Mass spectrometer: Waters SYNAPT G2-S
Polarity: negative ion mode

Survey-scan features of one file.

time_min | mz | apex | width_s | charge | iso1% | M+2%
0.89 | 389.107 | 1.3e3 | 5 | - | - | -
0.89 | 211.000 | 1.0e3 | 6 | - | - | -
0.89 | 165.019 | 1.0e3 | 4 | - | - | -
0.89 | 206.012 | 8.6e2 | 5 | - | - | -
0.89 | 367.033 | 8.5e2 | 8 | - | - | -
0.89 | 236.021 | 7.4e2 | 6 | - | - | -
0.89 | 283.006 | 5.2e2 | 6 | - | - | -
0.89 | 474.044 | 3.6e2 | 7 | - | - | -
0.91 | 388.036 | 2.8e3 | 3 | - | - | -
0.91 | 323.042 | 1.8e3 | 6 | - | - | -
0.91 | 191.000 | 1.4e3 | 4 | - | - | -
0.91 | 127.039 | 1.1e3 | 8 | - | - | -
0.91 | 130.050 | 8.5e2 | 6 | - | - | -
0.91 | 192.979 | 2.8e2 | 11 | - | - | -
0.92 | 343.076 | 3.0e3 | 6 | - | - | -
0.92 | 204.050 | 3.0e3 | 5 | - | - | -
0.92 | 181.035 | 1.7e3 | 6 | - | - | -
0.92 | 268.048 | 1.7e3 | 5 | - | - | -
0.92 | 160.060 | 1.2e3 | 8 | - | - | -
0.92 | 206.048 | 1.1e3 | 7 | - | - | -
0.92 | 551.161 | 9.7e2 | 5 | - | - | -
0.92 | 133.050 | 8.1e2 | 9 | - | - | -
0.92 | 131.034 | 7.7e2 | 7 | - | - | -
0.92 | 236.970 | 7.6e2 | 6 | - | - | -
0.92 | 173.055 | 6.6e2 | 7 | - | - | -
0.92 | 244.975 | 5.2e2 | 9 | - | - | -
0.92 | 266.033 | 4.7e2 | 9 | - | - | -
0.95 | 201.009 | 3.0e3 | 5 | - | - | -
0.95 | 435.957 | 1.7e3 | 6 | - | - | -
0.95 | 192.981 | 9.9e2 | 7 | - | - | -
0.95 | 338.048 | 7.7e2 | 7 | - | - | -
0.95 | 265.002 | 7.1e2 | 4 | - | - | -
0.95 | 373.039 | 5.7e2 | 8 | - | - | -
0.95 | 389.010 | 4.0e2 | 5 | - | - | -
0.95 | 424.971 | 3.8e2 | 9 | - | - | -
0.97 | 387.017 | 2.9e3 | 7 | - | - | -
0.97 | 477.125 | 2.1e3 | 6 | - | - | -
0.97 | 575.092 | 1.5e3 | 5 | - | - | -
0.97 | 402.991 | 1.3e3 | 4 | - | - | -
0.97 | 347.025 | 1.3e3 | 3 | - | - | -
0.97 | 252.017 | 1.2e3 | 6 | - | - | -
0.97 | 325.016 | 9.1e2 | 11 | - | - | -
0.97 | 219.990 | 6.7e2 | 9 | - | - | -
0.97 | 216.908 | 6.0e2 | 22 | - | - | -
0.97 | 284.937 | 5.2e2 | 9 | - | - | -
0.97 | 100.076 | 3.6e2 | 14 | - | - | -
0.97 | 350.106 | 3.3e2 | 9 | - | - | -
0.99 | 245.012 | 2.8e3 | 4 | - | - | -
0.99 | 369.006 | 2.3e3 | 6 | - | - | -
0.99 | 216.098 | 2.3e3 | 4 | - | - | -
0.99 | 419.117 | 2.1e3 | 4 | - | - | -
0.99 | 384.980 | 1.5e3 | 6 | - | - | -
0.99 | 131.082 | 8.1e2 | 6 | - | - | -
0.99 | 292.958 | 7.4e2 | 5 | - | - | -
0.99 | 222.044 | 4.8e2 | 8 | - | - | -
0.99 | 417.947 | 3.8e2 | 5 | - | - | -
0.99 | 336.040 | 2.4e2 | 8 | - | - | -
1.00 | 611.042 | 2.4e3 | 4 | - | - | -
1.00 | 689.087 | 1.4e3 | 4 | - | - | -
1.00 | 368.059 | 6.6e2 | 6 | - | - | -
1.00 | 241.975 | 4.3e2 | 4 | - | - | -
1.00 | 184.986 | 3.7e2 | 9 | - | - | -
1.00 | 348.923 | 2.9e2 | 8 | - | - | -
1.02 | 302.135 | 7.5e2 | 3 | - | - | -
1.02 | 195.032 | 7.1e2 | 4 | - | - | -
1.02 | 570.115 | 5.6e2 | 4 | - | - | -
1.02 | 179.021 | 4.5e2 | 6 | - | - | -
1.02 | 371.013 | 2.5e2 | 6 | - | - | -
1.04 | 455.086 | 3.1e3 | 4 | 1 | 21 | -
1.04 | 233.012 | 2.5e3 | 4 | - | - | -
1.04 | 470.092 | 2.2e3 | 3 | - | - | -
1.04 | 418.110 | 2.1e3 | 4 | - | - | -
1.04 | 293.033 | 1.8e3 | 6 | - | - | -
1.04 | 170.045 | 1.6e3 | 10 | - | - | -
1.04 | 144.066 | 1.1e3 | 12 | - | - | -
1.04 | 477.088 | 1.1e3 | 4 | - | - | -
1.04 | 297.001 | 1.0e3 | 4 | - | - | -
1.04 | 145.013 | 9.8e2 | 13 | - | - | -
1.04 | 322.893 | 9.5e2 | 8 | - | - | -
1.04 | 399.937 | 6.3e2 | 11 | 1 | 25 | -
1.04 | 406.963 | 5.8e2 | 4 | - | - | -
1.04 | 102.055 | 5.4e2 | 8 | - | - | -
1.04 | 472.150 | 4.8e2 | 4 | - | - | -
1.04 | 390.988 | 4.6e2 | 3 | - | - | -
1.04 | 701.262 | 4.0e2 | 4 | - | - | -
1.04 | 194.989 | 3.2e2 | 15 | - | - | -
1.05 | 381.049 | 2.3e3 | 3 | - | - | -
1.05 | 324.074 | 1.0e3 | 4 | - | - | -
1.05 | 306.920 | 8.9e2 | 9 | - | - | -
1.05 | 481.064 | 5.3e2 | 6 | - | - | -
1.05 | 405.010 | 3.3e2 | 4 | - | - | -
1.05 | 356.060 | 2.2e2 | 9 | - | - | -
1.07 | 180.066 | 2.8e3 | 6 | - | - | -
1.07 | 142.051 | 2.7e3 | 4 | - | - | -
1.07 | 189.039 | 2.4e3 | 4 | - | - | -
1.07 | 254.033 | 1.8e3 | 5 | - | - | -
1.07 | 524.111 | 1.7e3 | 3 | - | - | -
1.07 | 148.033 | 1.1e3 | 9 | - | - | -
1.07 | 551.161 | 1.0e3 | 3 | - | - | -
1.07 | 141.018 | 1.0e3 | 7 | - | - | -
1.07 | 382.136 | 9.3e2 | 3 | - | - | -
1.07 | 238.038 | 9.2e2 | 6 | - | - | -
1.07 | 133.050 | 8.0e2 | 4 | - | - | -
1.07 | 186.040 | 7.2e2 | 5 | - | - | -
1.07 | 364.126 | 6.9e2 | 4 | - | - | -
1.07 | 150.970 | 4.5e2 | 8 | - | - | -
1.07 | 202.071 | 4.0e2 | 3 | - | - | -
1.07 | 321.078 | 3.4e2 | 8 | - | - | -
1.07 | 312.071 | 2.5e2 | 7 | - | - | -
1.07 | 284.087 | 2.4e2 | 18 | - | - | -
1.09 | 282.004 | 3.2e3 | 4 | - | - | -
1.09 | 113.024 | 2.5e3 | 8 | 1 | 7 | -
1.09 | 160.061 | 2.4e3 | 4 | - | - | -
1.09 | 168.981 | 1.7e3 | 7 | - | - | -
1.09 | 201.087 | 1.7e3 | 4 | - | - | -
1.09 | 279.071 | 1.1e3 | 5 | - | - | -
1.09 | 303.082 | 8.6e2 | 8 | - | - | -
1.09 | 358.025 | 5.5e2 | 5 | - | - | -
1.09 | 295.059 | 5.2e2 | 7 | - | - | -
1.09 | 439.065 | 4.1e2 | 5 | - | - | -
1.09 | 115.003 | 4.0e2 | 6 | - | - | -
1.09 | 470.129 | 3.7e2 | 10 | - | - | -
1.09 | 369.042 | 2.7e2 | 9 | - | - | -
1.11 | 317.051 | 3.2e3 | 5 | - | - | -
1.11 | 135.029 | 9.1e2 | 7 | - | - | -
1.11 | 301.054 | 7.9e2 | 7 | - | - | -
1.11 | 396.053 | 5.7e2 | 8 | - | - | -
1.11 | 289.054 | 4.9e2 | 9 | - | - | -
1.11 | 296.117 | 4.1e2 | 5 | - | - | -
1.11 | 268.054 | 3.0e2 | 12 | - | - | -
1.11 | 292.050 | 2.0e2 | 13 | - | - | -
1.13 | 117.019 | 3.4e3 | 5 | - | - | -
1.13 | 281.028 | 3.3e3 | 4 | - | - | -
1.13 | 581.171 | 3.1e3 | 9 | 1 | 31 | -
1.13 | 174.076 | 3.0e3 | 6 | 1 | 8 | -
1.13 | 369.007 | 1.6e3 | 6 | - | - | -
1.13 | 424.049 | 1.5e3 | 6 | - | - | -
1.13 | 272.040 | 1.1e3 | 5 | - | - | -
1.13 | 257.076 | 8.4e2 | 5 | - | - | -
1.13 | 207.014 | 7.4e2 | 9 | - | - | -
1.13 | 305.051 | 7.0e2 | 9 | - | - | -
1.13 | 218.996 | 5.8e2 | 4 | - | - | -
1.13 | 513.194 | 4.5e2 | 7 | - | - | -
1.13 | 138.019 | 3.4e2 | 16 | - | - | -
1.15 | 634.070 | 3.1e3 | 3 | - | - | -
1.15 | 190.965 | 1.6e3 | 5 | - | - | -
1.15 | 173.986 | 1.5e3 | 7 | - | - | -
1.15 | 217.034 | 1.5e3 | 6 | - | - | -
1.15 | 217.976 | 1.4e3 | 6 | - | - | -
1.15 | 155.034 | 8.2e2 | 7 | - | - | -
1.15 | 248.969 | 7.1e2 | 6 | - | - | -
1.15 | 225.051 | 5.9e2 | 8 | - | - | -
1.15 | 286.102 | 4.5e2 | 9 | - | - | -
1.15 | 559.037 | 4.0e2 | 6 | - | - | -
1.15 | 327.082 | 3.4e2 | 8 | - | - | -
1.15 | 282.063 | 2.3e2 | 7 | - | - | -
1.17 | 481.070 | 3.0e3 | 4 | - | - | -
1.17 | 130.050 | 2.0e3 | 5 | - | - | -
1.17 | 286.003 | 1.5e3 | 7 | - | - | -
1.17 | 199.024 | 1.2e3 | 6 | - | - | -
1.17 | 100.040 | 9.4e2 | 8 | - | - | -
1.17 | 300.073 | 8.1e2 | 9 | - | - | -
1.17 | 211.001 | 6.8e2 | 3 | - | - | -
1.17 | 602.242 | 5.7e2 | 3 | - | - | -
1.17 | 304.102 | 4.8e2 | 12 | - | - | -
1.17 | 222.045 | 4.2e2 | 6 | - | - | -
1.17 | 279.016 | 2.5e2 | 11 | - | - | -
1.17 | 281.124 | 2.5e2 | 7 | - | - | -
1.17 | 353.047 | 2.4e2 | 10 | - | - | -
1.17 | 311.038 | 2.2e2 | 16 | - | - | -
1.19 | 524.112 | 3.8e3 | 4 | 1 | 19 | -
1.19 | 302.088 | 3.2e3 | 4 | - | - | -
1.19 | 206.996 | 1.9e3 | 4 | - | - | -
1.19 | 357.086 | 1.1e3 | 5 | - | - | -
1.19 | 265.092 | 9.8e2 | 3 | - | - | -
1.19 | 359.098 | 9.4e2 | 5 | - | - | -
1.19 | 181.011 | 8.7e2 | 5 | - | - | -
1.19 | 262.038 | 6.7e2 | 5 | - | - | -
1.19 | 218.048 | 6.7e2 | 5 | - | - | -
1.19 | 273.951 | 6.5e2 | 6 | - | - | -
1.19 | 218.013 | 5.6e2 | 19 | - | - | -
1.19 | 196.986 | 5.3e2 | 3 | - | - | -
1.19 | 197.045 | 5.1e2 | 5 | - | - | -
1.19 | 232.082 | 5.1e2 | 4 | - | - | -
1.19 | 406.047 | 2.9e2 | 16 | - | - | -
1.20 | 200.056 | 3.2e3 | 4 | - | - | -
1.20 | 187.024 | 1.2e3 | 5 | - | - | -
1.20 | 227.103 | 1.0e3 | 3 | - | - | -
1.20 | 290.088 | 2.7e2 | 13 | - | - | -
1.22 | 218.066 | 3.0e3 | 4 | - | - | -
1.22 | 170.045 | 1.4e3 | 4 | - | - | -
1.22 | 223.108 | 1.2e3 | 3 | - | - | -
1.22 | 156.066 | 7.7e2 | 5 | - | - | -
1.22 | 365.047 | 4.5e2 | 5 | - | - | -
1.22 | 254.068 | 3.5e2 | 5 | - | - | -
1.22 | 295.039 | 2.6e2 | 4 | - | - | -
1.22 | 209.027 | 2.2e2 | 13 | - | - | -
1.22 | 109.028 | 2.0e2 | 6 | - | - | -
1.24 | 319.066 | 3.5e3 | 5 | - | - | -
1.24 | 440.082 | 2.8e3 | 3 | - | - | -
